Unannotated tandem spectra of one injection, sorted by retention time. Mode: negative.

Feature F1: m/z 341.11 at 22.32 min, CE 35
157.1038 12
160.9904 100
214.2549 12
222.9825 12
251.1671 21
265.0296 13
280.8677 14
297.0637 12
297.7061 10
323.1375 56

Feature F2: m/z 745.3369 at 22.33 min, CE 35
581.5375 7
582.4511 6
600.3751 7
612.4540 4
630.5037 5
631.5095 5
709.3775 7
710.4045 35
727.3237 55
728.3905 100

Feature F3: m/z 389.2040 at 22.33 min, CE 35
128.8967 8
161.1216 5
165.9785 4
283.3260 18
302.2358 61
315.2130 22
341.2694 10
345.2529 71
359.2255 100
364.9201 6

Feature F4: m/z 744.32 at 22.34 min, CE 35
494.3195 35
568.3437 38
598.2857 7
599.1976 27
629.3398 75
648.4558 14
678.5643 32
714.3679 100

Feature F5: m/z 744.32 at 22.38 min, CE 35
380.3323 6
484.1820 12
494.3053 18
568.3729 11
598.3307 36
599.5026 22
628.4561 13
629.4374 100
714.4356 41
726.4404 27

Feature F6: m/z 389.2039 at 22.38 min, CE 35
258.2158 10
283.2950 13
297.2085 5
302.1691 77
315.1625 35
341.3432 10
342.9404 4
345.2525 95
359.3074 100
371.2813 20

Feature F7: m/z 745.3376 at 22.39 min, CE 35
581.2906 7
582.2742 12
630.5020 8
631.3140 8
693.3293 6
709.6625 9
710.3864 26
711.3817 7
727.4050 52
728.4201 100

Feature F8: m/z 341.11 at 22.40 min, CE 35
161.0668 62
166.9328 27
188.8864 24
209.1967 30
233.0765 25
281.2281 100
295.3388 40
296.9018 85
304.9970 22
322.8625 75

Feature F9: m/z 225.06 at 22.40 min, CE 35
88.9984 7
96.9613 3
150.0140 1
156.8981 2
179.0386 100
181.0565 3
184.9450 4
186.9512 2
205.1503 7
206.9858 4

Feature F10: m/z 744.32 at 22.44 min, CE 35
484.3074 7
494.3118 10
598.3486 28
599.4503 29
628.2009 7
629.3771 100
670.3609 7
696.3314 8
714.4008 31
726.4167 22

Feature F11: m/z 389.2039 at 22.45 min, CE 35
258.0988 10
283.2060 13
297.1975 5
302.2673 61
315.2065 39
327.1877 5
341.3101 8
345.2132 100
359.2008 95
371.2676 19

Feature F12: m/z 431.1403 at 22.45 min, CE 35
145.1136 7
160.9070 100
162.0655 71
179.1017 41
180.0370 18
341.0739 20
342.0106 27
388.3833 35
396.0827 14
402.2112 13

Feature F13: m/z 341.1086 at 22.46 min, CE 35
145.0539 31
203.1503 33
224.9744 77
228.9201 75
281.0755 25
295.3699 36
296.7924 33
299.3322 35
318.2222 56
323.2095 100

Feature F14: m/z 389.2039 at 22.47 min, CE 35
284.2592 19
302.2863 62
303.3392 63
316.3127 27
345.1860 67
346.2362 96
359.1665 71
360.2968 100
371.1667 20
372.2668 17

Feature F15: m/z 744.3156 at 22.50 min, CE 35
598.3591 31
599.3448 42
600.4053 10
629.3596 100
630.4062 52
709.3180 12
714.3751 26
715.4614 18
726.4568 24
727.4366 65

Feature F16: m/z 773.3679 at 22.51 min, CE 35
384.3069 3
667.4949 4
672.6493 5
685.3802 7
699.1922 4
711.4795 11
728.8841 10
729.5162 100
743.6021 3
755.3850 12

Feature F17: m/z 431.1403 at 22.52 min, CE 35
160.9951 100
162.0537 62
179.0733 13
313.0422 22
341.0984 20
342.0970 32
371.9973 24
388.1825 28
394.1370 13
402.3461 22

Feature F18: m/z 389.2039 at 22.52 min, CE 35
284.3430 11
302.1940 70
303.2596 39
315.2796 32
316.2147 27
345.2122 100
346.2715 52
359.2458 84
360.2189 68
371.3381 23

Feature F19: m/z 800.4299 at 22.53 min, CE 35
242.2873 13
356.3958 10
502.4690 34
557.3520 16
585.9691 11
764.9190 11
770.1795 14
778.2328 100
779.0306 14
782.3746 28

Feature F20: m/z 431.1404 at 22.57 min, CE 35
130.9491 1
160.9200 100
179.0039 26
262.7195 10
280.8932 4
311.1288 2
340.9214 21
371.0003 3
385.2434 2
413.1707 4

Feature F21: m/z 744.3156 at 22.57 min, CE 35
568.2159 9
598.3370 24
599.3409 39
600.3297 16
629.3273 100
630.4434 64
714.3941 26
715.5067 23
726.3777 22
727.3577 41

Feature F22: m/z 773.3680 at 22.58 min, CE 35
354.2232 5
428.1049 3
559.4549 4
667.4871 7
672.4520 4
685.4832 11
699.4524 5
711.4480 11
729.4136 100
755.4341 11

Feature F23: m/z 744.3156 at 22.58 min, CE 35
582.3999 20
599.4514 36
600.3936 36
629.4047 26
630.3682 100
631.5049 91
715.4833 20
716.4002 31
727.3834 31
728.3226 76

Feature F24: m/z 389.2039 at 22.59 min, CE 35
283.2612 18
302.1859 90
303.2596 46
315.2865 38
316.3195 22
345.2891 100
346.2724 69
359.2218 79
360.2502 85
372.2897 17

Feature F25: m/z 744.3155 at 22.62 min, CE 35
494.3425 10
598.3511 24
599.3858 51
600.3513 25
629.4074 100
630.3987 85
714.3871 22
715.4467 32
726.3608 24
727.3674 52

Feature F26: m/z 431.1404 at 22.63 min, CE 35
142.9507 5
160.9496 100
178.9532 36
262.1736 3
263.0436 2
280.8585 4
310.8410 3
323.2088 3
341.0705 48
371.1004 4

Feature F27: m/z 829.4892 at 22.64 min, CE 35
512.5947 1
542.5620 2
639.4786 5
767.5469 1
785.5228 100
812.4493 2

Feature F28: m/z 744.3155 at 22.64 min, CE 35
599.3564 37
600.3116 34
601.4357 11
629.3154 28
630.3934 100
631.3879 30
715.4274 39
716.4671 16
727.3541 46
728.3594 35

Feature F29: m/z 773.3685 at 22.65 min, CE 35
389.1474 4
446.2552 2
557.2375 2
672.4219 4
685.4503 10
699.5366 3
711.3121 5
729.3982 100
743.4857 2
755.3248 10

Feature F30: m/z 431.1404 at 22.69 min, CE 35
143.0175 4
161.0311 100
179.0362 34
262.7307 5
280.7932 5
311.0251 1
340.9706 22
347.0815 2
385.4398 1

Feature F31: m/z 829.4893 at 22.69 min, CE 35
542.4265 1
639.4087 6
755.6111 1
768.5777 1
785.6115 100

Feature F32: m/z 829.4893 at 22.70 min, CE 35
512.4523 2
542.4836 1
639.3982 6
640.4523 2
768.5397 2
785.5077 100
786.5563 44
787.5640 1
811.5980 1
812.4720 3

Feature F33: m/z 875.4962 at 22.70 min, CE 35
415.4996 11
672.4870 100
777.4933 26
795.2537 21
813.3049 14
831.5503 14
841.5980 11

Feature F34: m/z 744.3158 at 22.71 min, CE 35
495.4009 12
599.3295 40
600.4279 26
629.4206 26
630.4183 100
631.4518 46
715.4017 25
716.4949 12
727.3669 38
728.3002 23

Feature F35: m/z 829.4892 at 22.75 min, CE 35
512.3925 1
542.3709 1
639.3691 5
768.6609 2
785.4789 100
787.7026 1
811.5168 1
812.3495 2

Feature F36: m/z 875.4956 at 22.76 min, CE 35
672.5316 79
738.4626 16
743.9254 29
745.6085 12
785.7109 49
832.0495 9
847.8607 36
852.9890 100
856.5248 51

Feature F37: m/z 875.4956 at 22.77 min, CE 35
664.5562 43
673.6304 62
778.6330 44
789.9621 35
798.3203 74
830.0359 47
836.7188 65
845.0961 57
846.1247 100
861.6336 51

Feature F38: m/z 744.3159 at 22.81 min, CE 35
484.3839 9
494.4261 8
568.4196 8
580.4017 5
598.4013 34
599.4648 22
629.2932 100
696.3405 8
714.4896 31
726.3204 26

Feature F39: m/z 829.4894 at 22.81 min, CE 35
512.5139 1
542.4186 2
639.5030 6
640.5084 2
767.7465 2
768.6448 2
785.5237 100
786.5286 46
811.5435 1
812.6122 2

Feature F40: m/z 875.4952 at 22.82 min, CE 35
672.6835 100
683.7025 3
738.8015 8
777.6748 6
831.3672 5
838.6574 8
858.2248 4

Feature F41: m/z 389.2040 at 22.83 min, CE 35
258.2038 14
283.3423 12
302.2297 64
315.2723 39
327.0003 6
341.2492 10
343.0881 5
345.3116 94
359.2133 100
370.9700 23

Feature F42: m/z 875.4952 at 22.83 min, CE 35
588.5156 23
610.3087 38
664.8470 44
672.5568 34
673.5358 100
718.0439 27
786.4557 22
829.9343 76
861.6136 63
862.2164 39

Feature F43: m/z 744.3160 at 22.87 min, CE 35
484.3848 8
494.4135 13
568.3174 6
598.3290 33
599.3524 22
629.3723 100
670.5524 4
696.3480 11
714.4377 37
726.3942 27

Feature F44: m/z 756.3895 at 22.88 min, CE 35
299.2322 8
329.2092 9
411.2875 6
440.3088 5
458.3490 59
597.5264 13
609.5917 6
627.4941 100
726.4043 11
738.3875 20

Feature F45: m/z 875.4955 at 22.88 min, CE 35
344.1576 18
673.4645 100
724.4388 17
747.2872 9
748.5801 16
827.4778 9
830.0052 30
834.9551 15
844.2718 37
862.0132 52

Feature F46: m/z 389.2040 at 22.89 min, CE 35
213.1420 4
258.2951 12
302.2562 80
315.2070 48
317.0854 4
342.7855 20
345.2169 94
346.1602 4
359.3069 100
371.2454 19

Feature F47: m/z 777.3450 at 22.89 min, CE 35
613.2293 5
630.4588 8
648.3714 10
695.4235 7
713.6526 13
732.1931 4
733.4333 4
742.4021 25
759.4496 100
760.3428 4

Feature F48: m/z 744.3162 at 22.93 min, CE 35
484.3184 10
494.4275 15
568.4643 10
598.3915 26
599.4824 24
628.2676 7
629.3492 100
696.3806 11
714.3686 29
726.4145 16

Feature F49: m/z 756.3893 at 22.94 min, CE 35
297.2702 6
329.2140 22
411.3640 8
458.3478 58
597.3926 15
627.3952 100
658.5912 6
726.3682 13
738.4507 23
739.4444 8

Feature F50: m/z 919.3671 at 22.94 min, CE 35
534.4061 17
645.3940 10
663.4362 23
803.3569 7
804.4498 9
820.8850 9
821.5861 100
877.3430 7
901.2423 9
902.4478 9

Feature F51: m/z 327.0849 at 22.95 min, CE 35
96.9923 1
138.9496 1
164.9757 17
207.1089 16
241.0563 17
248.9727 1
259.1066 5
309.2340 100

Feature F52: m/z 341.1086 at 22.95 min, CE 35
143.1607 64
161.1444 88
179.0008 68
253.2692 36
257.1442 23
295.0195 37
296.9775 94
321.1396 45
323.0042 37
324.0833 100

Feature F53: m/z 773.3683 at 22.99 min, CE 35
354.2543 4
384.2946 3
557.2932 3
672.3240 2
685.5392 12
699.4810 3
711.5026 10
729.5021 100
743.3511 5
755.4872 11

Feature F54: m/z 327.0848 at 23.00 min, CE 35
96.9174 2
165.0041 17
207.0629 16
241.1301 12
258.9900 10
309.0903 100

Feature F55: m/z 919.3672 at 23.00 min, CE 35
534.3945 31
645.4050 5
663.4568 28
782.3160 3
803.4920 7
804.5458 9
821.4189 100
877.3440 12
901.4518 12
902.4394 4

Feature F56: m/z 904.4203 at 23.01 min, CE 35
503.2043 5
605.5512 5
709.5671 7
752.3864 5
826.4731 26
843.1298 9
860.4154 100
870.5453 35
873.1444 9
887.5790 4

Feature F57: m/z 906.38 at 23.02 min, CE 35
742.4925 13
759.4081 9
777.4056 7
824.4012 15
842.5233 17
861.4296 22
862.3569 12
870.3535 20
871.6014 9
888.3110 100

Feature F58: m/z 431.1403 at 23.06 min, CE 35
143.0217 8
160.9882 100
179.0247 25
262.9664 5
280.7832 9
285.2579 7
315.2297 12
340.9819 29
400.2154 19
401.3820 6

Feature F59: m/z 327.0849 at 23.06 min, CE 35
165.0170 19
207.1205 15
241.0096 15
248.9374 2
259.0251 8
309.1588 100

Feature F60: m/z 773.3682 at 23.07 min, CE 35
354.3381 3
484.2537 2
515.2619 4
667.4096 2
685.3712 10
699.3710 3
711.4307 16
729.4307 100
730.5253 2
755.3396 12

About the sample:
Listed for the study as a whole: food metagenome, blank sample
Mass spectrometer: LTQ-FT (Thermo Fisher Scientific)
This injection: food: Yogurt; organism: food metagenome
Project: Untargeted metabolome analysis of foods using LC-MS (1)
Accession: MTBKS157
